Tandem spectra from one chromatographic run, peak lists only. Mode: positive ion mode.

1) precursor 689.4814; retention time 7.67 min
89.0589 / 0.03 | 177.1163 / 0.03 | 201.1093 / 0.03 | 283.2630 / 0.04 | 309.2791 / 0.11 | 310.2862 / 0.04 | 311.2959 / 0.06 | 312.2957 / 0.02 | 479.2841 / 0.02 | 686.0934 / 0.02 | 686.4299 / 0.08 | 687.4601 / 0.14 | 687.9482 / 0.06 | 689.4808 / 1.00

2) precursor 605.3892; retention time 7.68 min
89.0578 / 0.08 | 133.0877 / 0.08 | 177.1139 / 0.11 | 199.1340 / 0.04 | 283.2639 / 0.04 | 309.2852 / 0.07 | 311.2955 / 0.36 | 312.2928 / 0.08 | 313.3055 / 0.04 | 594.3953 / 0.07 | 602.4338 / 0.41 | 602.9063 / 0.07 | 603.4508 / 0.23 | 605.3901 / 1.00

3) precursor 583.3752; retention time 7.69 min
87.0381 / 0.02 | 89.0592 / 0.04 | 133.0846 / 0.12 | 177.1100 / 0.04 | 199.1297 / 0.03 | 298.2826 / 0.03 | 311.2939 / 0.25 | 312.2990 / 0.11 | 314.3041 / 0.02 | 558.0145 / 0.03 | 580.9009 / 0.04 | 581.3900 / 0.06 | 581.4120 / 0.07 | 583.3759 / 1.00

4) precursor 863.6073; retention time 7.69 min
215.1253 / 0.05 | 309.2797 / 0.05 | 311.2954 / 0.11 | 859.5319 / 0.13 | 860.0279 / 0.13 | 860.5280 / 0.16 | 860.5931 / 0.06 | 860.6138 / 0.06 | 860.6693 / 0.04 | 861.4992 / 0.04 | 861.5579 / 0.10 | 861.6595 / 0.06 | 862.0177 / 0.04 | 863.6067 / 1.00

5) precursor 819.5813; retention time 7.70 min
199.1324 / 0.03 | 283.2674 / 0.05 | 309.2797 / 0.06 | 310.2848 / 0.03 | 311.2934 / 0.04 | 815.5042 / 0.19 | 816.0067 / 0.21 | 816.5071 / 0.07 | 816.6245 / 0.04 | 817.0103 / 0.04 | 817.4862 / 0.11 | 817.5282 / 0.10 | 818.0148 / 0.03 | 819.5803 / 1.00

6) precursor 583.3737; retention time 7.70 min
85.1038 / 0.03 | 89.0590 / 0.06 | 133.0880 / 0.04 | 177.1132 / 0.06 | 199.1398 / 0.03 | 309.2766 / 0.05 | 311.2557 / 0.04 | 311.2958 / 0.32 | 312.2966 / 0.12 | 580.3536 / 0.03 | 580.8613 / 0.04 | 580.9010 / 0.06 | 581.3922 / 0.07 | 583.3769 / 1.00

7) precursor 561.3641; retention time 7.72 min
85.0985 / 0.06 | 89.0588 / 0.06 | 133.0868 / 0.07 | 177.1159 / 0.07 | 221.1320 / 0.06 | 254.1417 / 0.05 | 309.2822 / 0.06 | 311.2979 / 0.27 | 312.2957 / 0.07 | 557.8481 / 0.05 | 558.4086 / 0.39 | 559.3337 / 0.05 | 559.4094 / 0.11 | 561.3607 / 1.00

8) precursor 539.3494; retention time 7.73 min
89.0589 / 0.03 | 133.0919 / 0.06 | 144.0736 / 0.03 | 155.0976 / 0.03 | 271.1544 / 0.03 | 297.2708 / 0.03 | 311.2952 / 0.43 | 312.2965 / 0.09 | 313.2946 / 0.03 | 536.8643 / 0.06 | 537.3405 / 0.09 | 537.3798 / 0.06 | 537.8441 / 0.04 | 539.3508 / 1.00

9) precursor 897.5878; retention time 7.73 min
89.0588 / 0.05 | 227.1991 / 0.04 | 893.5963 / 0.08 | 893.6248 / 0.09 | 894.5901 / 0.07 | 895.5350 / 0.06 | 895.6361 / 0.92 | 897.5893 / 1.00

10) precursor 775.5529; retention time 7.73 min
89.0583 / 0.03 | 215.1283 / 0.09 | 283.2674 / 0.03 | 309.2803 / 0.15 | 310.2746 / 0.03 | 311.2952 / 0.18 | 312.3007 / 0.04 | 771.4778 / 0.30 | 771.9802 / 0.37 | 772.4857 / 0.18 | 772.6016 / 0.05 | 772.9937 / 0.13 | 773.5009 / 0.16 | 775.5518 / 1.00

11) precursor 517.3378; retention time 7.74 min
89.0609 / 0.05 | 133.0842 / 0.04 | 135.1180 / 0.04 | 146.0951 / 0.06 | 177.1112 / 0.09 | 221.1355 / 0.06 | 311.2972 / 0.22 | 312.2974 / 0.05 | 313.2708 / 0.04 | 324.3245 / 0.04 | 514.3806 / 0.11 | 515.3160 / 0.07 | 515.3929 / 0.10 | 517.3345 / 1.00

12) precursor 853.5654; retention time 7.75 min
215.1239 / 0.04 | 309.2799 / 0.07 | 849.5568 / 0.09 | 850.0256 / 0.08 | 850.5547 / 0.05 | 850.5934 / 0.05 | 851.6065 / 0.93 | 853.5665 / 1.00
